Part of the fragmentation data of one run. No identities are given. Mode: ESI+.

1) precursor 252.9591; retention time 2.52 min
mass/charge;Relative
119.047;47
121.104;49
138.967;47
146.968;55
156.977;39
159.986;45
164.987;43
180.921;41
180.944;46
183.920;39
195.918;38
196.917;51
198.930;42
208.925;39
216.945;57
218.940;100
234.948;67
235.948;43

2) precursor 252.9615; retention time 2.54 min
mass/charge;Relative
99.008;15
131.053;24
136.035;14
149.905;18
156.096;15
158.921;18
175.094;19
191.946;14
192.899;15
196.931;16
198.933;100
200.939;17
203.935;16
205.011;14
216.940;16
222.944;18
234.944;86
236.937;14

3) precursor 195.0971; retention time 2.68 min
mass/charge;Relative
102.098;50
107.957;28
111.960;38
114.953;32
118.963;11
134.937;38
136.946;32
138.064;41
138.950;31
140.958;24
141.971;37
152.956;28
156.959;33
156.980;28
164.065;24
165.980;24
174.974;100
192.957;36

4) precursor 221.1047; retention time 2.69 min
mass/charge;Relative
134.941;100
138.935;56
176.979;42
212.098;51

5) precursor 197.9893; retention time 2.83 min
mass/charge;Relative
113.963;21
114.012;20
115.962;21
131.950;19
135.970;25
138.127;22
140.960;18
150.957;24
151.008;19
152.959;20
156.962;52
157.974;19
159.131;19
162.934;36
174.971;100
184.076;21
184.947;25
196.007;21

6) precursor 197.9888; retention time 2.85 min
mass/charge;Relative
106.993;36
113.963;33
122.944;27
123.008;10
134.939;31
136.918;17
138.950;98
140.959;31
148.948;39
152.956;37
153.015;42
154.991;12
156.959;62
158.961;31
174.970;100
175.983;12

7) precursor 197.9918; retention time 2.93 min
mass/charge;Relative
113.937;31
120.952;100
121.953;33
122.946;66
129.908;32
138.945;34
138.966;66
139.951;30
140.941;28
140.958;31
145.011;39
152.956;44
153.023;38
156.961;39
157.964;39
174.969;53
175.972;36
194.989;35

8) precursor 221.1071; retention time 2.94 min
mass/charge;Relative
96.895;37
101.945;18
116.928;52
134.940;100
148.929;61
152.954;44
161.093;34
168.918;23
176.929;40
193.953;76
200.939;28
212.917;33
215.842;33

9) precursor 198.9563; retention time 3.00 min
mass/charge;Relative
97.014;21
102.902;17
106.989;23
120.955;24
122.946;28
134.944;17
138.948;100
140.941;25
140.955;19
141.954;20
156.959;51
157.996;26
158.971;38
170.963;28
174.974;25
176.969;24
192.983;25
194.981;22

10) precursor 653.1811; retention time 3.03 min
mass/charge;Relative
187.056;54
203.052;57
315.180;60
320.809;57
339.280;51
425.159;62
464.129;43
472.732;54
512.124;56
523.719;49
536.665;62
538.760;63
546.805;68
562.653;49
568.988;59
590.736;43
612.606;49
653.186;100

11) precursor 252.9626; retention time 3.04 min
mass/charge;Relative
56.997;33
113.942;26
133.101;25
134.946;35
154.932;36
163.072;30
164.017;35
166.953;35
178.101;26
185.928;26
195.949;30
198.931;100
200.922;34
202.925;30
212.969;36
218.888;34
234.945;73
235.948;31

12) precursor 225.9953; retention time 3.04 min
mass/charge;Relative
97.075;28
101.963;26
120.955;25
121.958;27
126.038;23
137.957;30
138.961;100
148.950;30
156.974;44
164.971;22
170.961;31
174.984;29
176.908;22
176.985;22
178.912;36
184.966;22
185.977;36
191.919;34

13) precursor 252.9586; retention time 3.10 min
mass/charge;Relative
111.043;34
122.107;30
135.052;30
135.944;40
148.961;39
176.934;34
179.963;46
183.912;43
196.942;34
198.926;44
200.945;43
208.928;33
209.967;46
216.935;78
218.926;32
234.948;100
235.951;35
252.959;41

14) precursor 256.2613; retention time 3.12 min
mass/charge;Relative
88.012;42
96.062;34
129.008;36
164.986;43
172.988;34
200.920;38
202.961;42
217.945;43
218.944;40
223.895;38
224.870;49
232.961;48
234.933;84
234.964;37
235.939;100
236.939;60
239.018;49
252.951;40

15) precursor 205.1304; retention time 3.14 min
mass/charge;Relative
101.953;53
106.991;41
108.048;43
118.066;35
120.979;44
128.957;56
129.076;58
130.946;38
138.964;100
156.975;49
157.012;36
159.029;41
164.971;32
176.929;37
185.042;43
194.978;40
196.950;45
197.904;47

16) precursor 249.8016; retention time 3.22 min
mass/charge;Relative
148.012;48
167.113;70
172.946;55
174.991;55
180.147;49
195.058;48
198.926;100
203.103;70
205.113;57
207.105;79
217.091;56
221.084;51
222.098;54
227.099;48
230.102;49
235.105;55
246.092;59
247.091;54

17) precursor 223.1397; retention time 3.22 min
mass/charge;Relative
116.935;48
118.943;47
119.983;22
120.924;43
120.954;53
122.968;44
137.959;47
138.962;98
146.942;30
152.950;100
156.970;42
161.131;42
172.079;48
176.977;47
184.973;59
188.105;39
192.051;34
196.939;40

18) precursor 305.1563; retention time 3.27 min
mass/charge;Relative
89.022;17
150.092;13
157.000;15
173.132;13
176.043;18
184.977;16
190.947;13
193.092;13
212.922;15
228.223;19
241.981;13
251.109;13
256.891;13
259.116;13
270.903;14
279.187;13
303.152;21
305.157;100

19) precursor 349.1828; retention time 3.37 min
mass/charge;Relative
154.160;22
159.116;22
164.050;32
176.104;26
195.912;25
238.886;23
241.888;25
258.911;18
260.059;22
265.979;23
281.884;19
288.076;20
290.876;17
297.166;25
299.104;15
310.915;21
349.178;100

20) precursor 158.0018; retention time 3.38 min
mass/charge;Relative
93.076;51
98.973;40
106.959;59
106.993;43
114.092;42
115.969;51
116.974;41
126.004;51
133.022;41
133.977;100
142.981;42
150.016;42

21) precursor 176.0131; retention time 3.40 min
mass/charge;Relative
105.948;39
113.918;27
116.929;32
122.880;4
136.988;44
137.994;37
138.949;100
139.953;33
140.946;48
148.958;20
150.952;42
156.965;42
169.892;40

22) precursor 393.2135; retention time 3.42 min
mass/charge;Relative
126.102;59
127.027;54
142.997;62
149.023;88
149.131;74
222.097;68
262.817;65
270.896;85
273.131;68
280.909;87
288.201;100
295.060;60
323.233;60
333.889;87
336.878;72
355.864;66
359.994;76
391.228;69

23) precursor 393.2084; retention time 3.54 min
mass/charge;Relative
95.087;9
140.139;9
146.985;9
149.023;15
216.041;8
223.863;11
228.843;9
235.047;9
238.901;10
289.866;11
294.900;9
297.905;12
298.131;10
311.372;9
318.354;10
365.857;9
374.857;9
393.209;100

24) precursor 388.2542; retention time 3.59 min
mass/charge;Relative
113.060;37
120.079;54
149.021;51
150.061;38
164.915;58
177.104;42
178.120;39
195.128;37
205.131;100
206.138;38
209.936;54
236.076;43
260.914;51
269.921;61
291.923;44
301.132;46
307.960;52
315.264;45

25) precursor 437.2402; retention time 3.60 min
mass/charge;Relative
194.908;10
212.835;10
241.118;8
253.106;9
254.140;10
265.042;10
276.904;12
278.848;9
278.905;8
293.142;8
298.926;8
359.779;14
360.871;12
385.259;9
395.188;9
399.817;10
411.231;11
437.238;100

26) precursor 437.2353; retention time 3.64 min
mass/charge;Relative
111.075;7
175.036;9
193.887;11
199.109;8
202.123;9
212.000;9
248.125;7
264.918;7
335.222;9
338.803;7
338.858;7
350.392;7
359.194;7
382.160;7
387.865;8
422.262;7
435.181;7
437.231;100

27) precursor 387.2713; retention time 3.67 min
mass/charge;Relative
113.920;15
127.004;15
127.040;18
178.118;27
180.126;17
186.142;17
191.123;19
205.129;100
212.919;23
214.065;22
257.029;18
267.705;25
272.865;28
282.887;17
328.861;17
337.873;20
360.255;18
361.859;18

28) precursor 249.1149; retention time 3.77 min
mass/charge;Relative
97.034;56
116.991;40
133.103;41
139.051;44
146.971;48
152.059;51
172.949;40
177.112;63
181.043;47
183.079;61
191.941;48
199.096;43
204.943;52
205.090;100
230.988;47
233.117;53
236.943;49
237.059;54

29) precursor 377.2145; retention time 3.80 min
mass/charge;Relative
144.087;19
156.828;19
157.097;20
179.101;20
194.078;23
195.072;24
207.122;25
251.100;20
258.860;21
285.074;19
300.863;23
311.361;25
334.931;20
337.869;27
339.023;21
350.896;34
360.165;20
377.214;100

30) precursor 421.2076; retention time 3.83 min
mass/charge;Relative
90.979;53
149.019;46
158.089;49
165.078;58
169.128;54
176.908;65
201.021;48
210.897;49
214.012;51
237.129;56
253.109;59
258.316;59
267.028;51
298.138;47
299.903;100
329.695;60
332.846;54
360.848;54

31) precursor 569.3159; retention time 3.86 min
mass/charge;Relative
122.072;10
162.072;8
179.061;8
187.129;8
198.099;9
288.269;7
309.138;8
341.118;7
346.988;9
390.869;7
398.854;7
422.675;9
431.965;7
438.326;7
451.371;7
484.890;11
566.663;9
569.310;100

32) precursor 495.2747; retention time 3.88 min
mass/charge;Relative
116.076;13
120.081;12
177.160;12
197.182;14
227.069;12
283.118;13
283.866;14
311.129;13
333.108;13
342.797;14
347.055;12
358.395;14
364.856;12
364.970;12
388.740;12
493.218;13
493.236;13
495.276;100

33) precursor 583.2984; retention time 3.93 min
mass/charge;Relative
120.083;79
136.081;60
167.084;71
171.075;73
171.108;73
263.143;65
326.242;60
341.019;79
381.180;60
391.878;84
432.180;68
436.448;100
495.944;70
507.606;71
512.848;75
574.712;78
581.308;71
581.341;65

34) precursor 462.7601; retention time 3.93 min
mass/charge;Relative
120.094;90
133.089;97
152.084;73
177.107;68
182.949;73
191.101;83
205.133;71
221.129;81
235.148;66
304.880;63
313.063;66
350.169;73
351.264;100
356.653;68
373.879;73
384.919;71
388.901;75
418.882;63

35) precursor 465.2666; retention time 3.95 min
mass/charge;Relative
102.061;17
131.085;16
139.032;17
160.024;17
181.134;16
209.133;18
226.015;15
226.168;16
227.142;15
318.897;18
341.144;15
343.221;18
352.127;16
355.372;18
363.959;14
413.260;16
416.454;15
465.265;100

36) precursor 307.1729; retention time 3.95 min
mass/charge;Relative
121.097;62
137.149;88
152.064;86
161.946;65
185.082;60
191.120;78
193.768;62
216.108;74
218.082;74
241.913;63
253.119;75
258.095;92
262.098;69
263.896;66
264.993;69
270.913;100
274.208;83
285.928;71

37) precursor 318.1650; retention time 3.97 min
mass/charge;Relative
102.068;40
131.085;31
133.087;33
157.007;36
178.123;53
179.120;29
195.103;36
202.103;30
202.896;31
205.130;100
206.132;54
221.114;29
223.036;38
232.901;29
237.072;32
295.885;36
311.709;34
316.166;31

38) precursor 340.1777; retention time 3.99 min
mass/charge;Relative
100.077;73
110.070;63
131.049;67
133.078;75
155.098;100
156.136;78
197.093;68
236.098;67
246.107;87
257.141;73
264.916;75
267.110;90
276.898;65
277.093;70
287.150;75
290.870;65
296.169;83
298.912;89

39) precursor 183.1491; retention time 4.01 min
mass/charge;Relative
97.972;43
98.979;35
100.989;31
115.969;47
118.967;38
124.975;43
125.966;37
126.968;100
133.978;69
139.951;36
140.949;35
144.963;32
150.976;37
152.956;35
152.979;33
156.001;33
164.961;32
174.986;40

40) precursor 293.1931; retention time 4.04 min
mass/charge;Relative
73.882;25
138.130;38
148.900;29
159.091;25
160.131;38
193.122;41
194.082;95
202.128;28
207.934;34
211.123;28
212.097;100
213.096;36
220.138;24
229.083;28
230.104;65
248.122;43
257.114;47
260.927;29

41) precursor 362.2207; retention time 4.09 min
mass/charge;Relative
124.079;28
130.087;25
156.140;100
163.110;30
183.079;32
183.148;70
205.129;65
250.113;32
252.717;25
261.911;27
287.152;27
290.900;28
292.920;28
302.889;56
303.901;35
305.259;26
309.958;28
323.910;31

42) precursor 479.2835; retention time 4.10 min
mass/charge;Relative
197.023;23
279.936;20
291.196;28
298.936;24
300.980;29
307.887;25
339.349;28
344.084;26
344.364;21
351.828;21
376.373;23
377.235;21
397.837;28
418.996;22
456.188;22
477.266;26
477.298;37
479.284;100

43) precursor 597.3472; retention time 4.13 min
mass/charge;Relative
120.075;13
132.990;15
166.060;12
183.001;18
189.122;12
201.038;11
318.087;13
385.267;11
402.983;16
447.330;13
455.993;12
456.367;14
456.983;12
460.411;11
488.821;12
500.231;14
595.320;12
597.341;100

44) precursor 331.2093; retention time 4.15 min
mass/charge;Relative
120.016;14
121.100;18
123.044;15
123.079;16
129.992;14
139.032;16
152.951;15
159.076;18
177.088;14
194.039;18
203.912;18
205.136;18
216.949;14
253.914;15
260.917;17
278.902;15
329.196;19
331.209;100

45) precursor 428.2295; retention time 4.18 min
mass/charge;Relative
144.070;10
154.088;10
157.097;12
158.079;9
166.088;12
183.132;10
191.112;9
249.104;11
253.169;10
255.140;9
258.150;9
314.844;10
332.814;9
340.666;10
347.912;10
351.417;10
399.892;11
428.230;100

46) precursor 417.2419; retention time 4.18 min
mass/charge;Relative
91.046;75
111.069;80
124.074;75
133.093;100
152.996;69
160.132;80
177.112;78
244.103;68
291.196;95
292.927;81
305.242;68
348.016;73
376.218;71
377.118;69
387.356;66
388.324;69
392.761;86
415.297;76

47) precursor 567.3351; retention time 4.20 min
mass/charge;Relative
210.990;24
264.122;17
308.897;17
323.136;19
326.188;17
340.666;22
360.111;17
368.836;19
381.223;17
387.849;20
416.962;18
427.822;18
446.791;17
457.843;21
478.203;19
564.301;18
565.315;30
567.331;100

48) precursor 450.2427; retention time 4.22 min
mass/charge;Relative
111.085;19
133.087;16
165.089;17
268.034;18
307.028;20
316.265;16
319.231;20
323.158;20
326.048;31
327.214;17
335.408;22
350.862;20
359.866;19
379.224;17
410.223;21
411.873;21
447.744;21
450.247;100

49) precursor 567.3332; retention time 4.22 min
mass/charge;Relative
104.102;14
135.117;12
234.111;17
265.706;12
343.840;14
396.921;13
397.961;15
406.848;13
413.900;17
428.180;13
436.220;13
448.303;12
468.203;18
498.820;14
540.461;14
551.352;13
565.312;43
567.335;100

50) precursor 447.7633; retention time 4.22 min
mass/charge;Relative
122.059;96
127.032;71
133.085;75
134.080;71
155.068;82
155.105;75
173.129;78
206.104;74
210.149;81
221.138;75
273.092;87
285.101;76
332.655;76
349.946;82
356.397;81
365.118;76
389.451;100
406.354;76

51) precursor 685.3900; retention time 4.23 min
mass/charge;Relative
226.947;24
299.146;22
318.179;29
372.322;23
442.218;22
463.971;26
466.190;22
466.972;24
470.013;38
487.062;24
491.782;31
518.720;25
558.088;31
569.135;33
572.787;26
586.766;24
637.132;22
685.398;100

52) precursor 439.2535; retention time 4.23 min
mass/charge;Relative
129.099;37
133.096;41
135.052;67
166.088;50
177.113;47
179.117;41
221.135;59
247.132;44
282.938;43
316.715;41
325.194;41
329.143;41
336.079;60
358.169;51
368.828;41
389.148;42
400.884;45
437.193;100

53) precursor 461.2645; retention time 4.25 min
mass/charge;Relative
130.066;56
144.075;48
177.109;100
191.104;53
199.124;49
221.138;51
255.945;53
279.124;47
280.170;57
323.853;48
386.417;45
388.886;50
393.448;60
402.868;65
433.182;65
441.005;58
445.207;52
458.261;52

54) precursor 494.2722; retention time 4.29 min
mass/charge;Relative
111.073;39
183.143;34
225.142;41
264.122;27
279.038;27
338.144;33
341.064;32
344.276;30
362.143;38
383.227;28
387.341;36
440.972;33
441.406;38
442.909;43
457.252;34
491.257;36
492.321;30
494.279;100

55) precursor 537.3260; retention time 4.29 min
mass/charge;Relative
119.084;30
120.081;28
136.065;33
143.031;30
151.079;27
154.046;31
272.944;30
278.214;31
293.135;29
295.200;36
342.867;34
347.834;34
378.895;31
397.945;37
428.839;28
454.816;44
535.280;47
537.322;100

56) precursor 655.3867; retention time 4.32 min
mass/charge;Relative
120.081;56
185.128;58
230.079;100
293.882;91
440.951;49
464.807;68
492.860;47
494.996;54
500.979;70
517.810;70
531.270;46
534.279;79
541.864;58
546.489;46
557.270;68
563.796;74
653.269;68
653.346;47

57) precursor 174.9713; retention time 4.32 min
mass/charge;Relative
91.052;45
94.899;41
103.053;37
106.036;44
112.992;37
115.971;60
116.931;44
116.976;75
134.937;38
138.949;47
140.946;41
145.952;54
147.981;40
152.949;31
156.964;100
157.962;45
158.959;55
174.969;72

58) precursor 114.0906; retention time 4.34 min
mass/charge;Relative
86.063;52
96.834;49
114.090;100

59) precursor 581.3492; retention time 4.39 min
mass/charge;Relative
292.158;47
317.122;53
328.966;39
330.075;52
352.822;62
355.275;56
361.329;56
376.180;51
380.772;50
387.137;43
419.197;39
429.268;43
431.990;43
434.264;52
495.209;39
522.203;40
522.963;48
581.348;100

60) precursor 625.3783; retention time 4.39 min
mass/charge;Relative
181.086;23
211.051;32
239.111;35
288.141;25
315.134;32
347.808;32
355.057;22
406.411;23
408.037;26
463.221;28
472.026;27
485.000;23
491.906;23
505.211;32
608.268;29
623.302;22
623.358;39
625.378;100

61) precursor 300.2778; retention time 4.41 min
mass/charge;Relative
123.115;10
132.062;7
140.050;8
140.142;100
165.995;8
171.123;22
187.865;8
194.917;8
200.832;7
227.187;15
235.169;13
236.165;12
244.225;7
253.138;8
263.735;24
264.733;13
270.975;8
275.192;9

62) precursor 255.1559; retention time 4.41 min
mass/charge;Relative
97.030;59
112.863;39
127.040;40
137.016;47
181.126;43
186.118;50
186.898;45
196.027;38
196.110;49
198.916;100
200.925;53
201.015;45
214.158;39
216.937;48
218.923;38
234.951;42
235.200;46
252.951;53

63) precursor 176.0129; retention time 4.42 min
mass/charge;Relative
92.899;39
96.940;46
97.991;24
105.071;41
108.081;50
111.991;37
118.961;69
132.078;40
136.949;62
138.956;58
140.982;45
144.137;18
152.944;41
154.989;48
156.962;100
159.034;24
159.069;43
174.113;39

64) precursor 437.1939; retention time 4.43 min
mass/charge;Relative
127.034;31
149.094;45
166.915;31
202.950;40
246.069;34
249.107;35
253.011;38
267.103;36
284.114;39
298.135;44
314.201;37
315.105;31
322.336;40
348.179;31
395.216;36
434.251;31
435.235;34
437.190;100

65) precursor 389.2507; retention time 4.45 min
mass/charge;Relative
149.023;29
157.082;13
177.085;11
205.127;14
206.135;11
207.096;11
210.074;11
210.094;12
216.108;11
228.132;15
276.997;14
292.883;14
320.691;13
321.129;12
338.865;12
362.082;11
387.255;12
389.250;100

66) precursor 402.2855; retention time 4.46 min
mass/charge;Relative
140.028;40
159.046;37
163.146;100
164.157;52
198.164;42
207.045;48
231.996;75
239.120;41
268.109;41
271.145;47
309.874;48
313.204;40
315.218;41
329.880;39
346.200;37
355.211;41
365.369;50
400.283;37

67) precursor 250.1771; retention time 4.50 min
mass/charge;Relative
100.079;47
105.071;55
115.006;37
119.082;52
131.010;42
133.094;38
138.964;37
145.018;51
151.020;52
158.923;57
171.114;42
173.096;56
176.897;49
201.024;48
208.005;41
212.922;38
216.946;50
234.942;100

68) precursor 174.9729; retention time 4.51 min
mass/charge;Relative
90.905;27
94.898;29
115.967;40
116.931;11
118.930;25
120.948;28
134.941;15
138.947;10
138.964;24
139.946;28
140.958;20
146.966;27
156.962;57
157.961;36
174.971;100

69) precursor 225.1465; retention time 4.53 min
mass/charge;Relative
93.068;47
95.085;48
97.966;92
114.953;41
120.951;100
138.961;48
139.076;59
140.958;54
142.071;49
156.972;63
156.992;43
157.012;53
161.964;41
166.958;53
174.982;48
183.947;48
184.967;44
198.969;41

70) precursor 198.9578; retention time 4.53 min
mass/charge;Relative
106.994;18
108.944;33
109.108;21
116.931;27
120.951;21
122.947;86
129.070;17
134.937;18
138.956;57
139.948;26
140.957;21
156.958;100
156.974;36
174.969;36
174.975;22
176.979;27
180.941;21
192.985;21

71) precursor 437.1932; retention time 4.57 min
mass/charge;Relative
134.106;35
139.027;35
140.142;34
223.027;31
223.119;31
233.116;31
238.880;28
255.191;28
281.193;34
283.152;30
323.867;30
342.841;31
355.872;29
379.876;29
389.922;30
399.805;38
435.263;47
437.192;100

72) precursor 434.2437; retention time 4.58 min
mass/charge;Relative
119.085;100
163.072;73
173.130;89
237.056;83
239.135;76
253.185;77
265.116;86
309.674;68
311.972;77
319.373;89
321.879;71
322.132;82
333.399;88
334.858;80
354.860;98
368.121;70
397.219;83
431.246;67

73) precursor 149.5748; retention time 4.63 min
mass/charge;Relative
107.071;54
109.095;48
118.967;45
119.084;22
128.020;100
128.959;46
130.012;53
148.020;43

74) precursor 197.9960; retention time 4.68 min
mass/charge;Relative
103.051;33
107.084;24
116.927;36
120.951;31
122.947;23
138.962;100
141.957;26
148.963;38
152.954;23
156.963;37
157.962;29
158.913;19
158.967;85
163.971;33
171.104;39
174.972;81
175.967;36
176.977;25

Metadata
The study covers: Acropora, Porites
Acquired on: maXis
Study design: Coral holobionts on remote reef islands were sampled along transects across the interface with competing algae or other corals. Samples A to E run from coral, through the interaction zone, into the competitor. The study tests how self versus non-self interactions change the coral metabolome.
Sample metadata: material: coral or algae tissue disc; transect sample: A; method: maXis qTOF positive mode; extract: 70% methanol; setting: Millennium island
Project: Southern Line Islands Coral Interactions metabolome
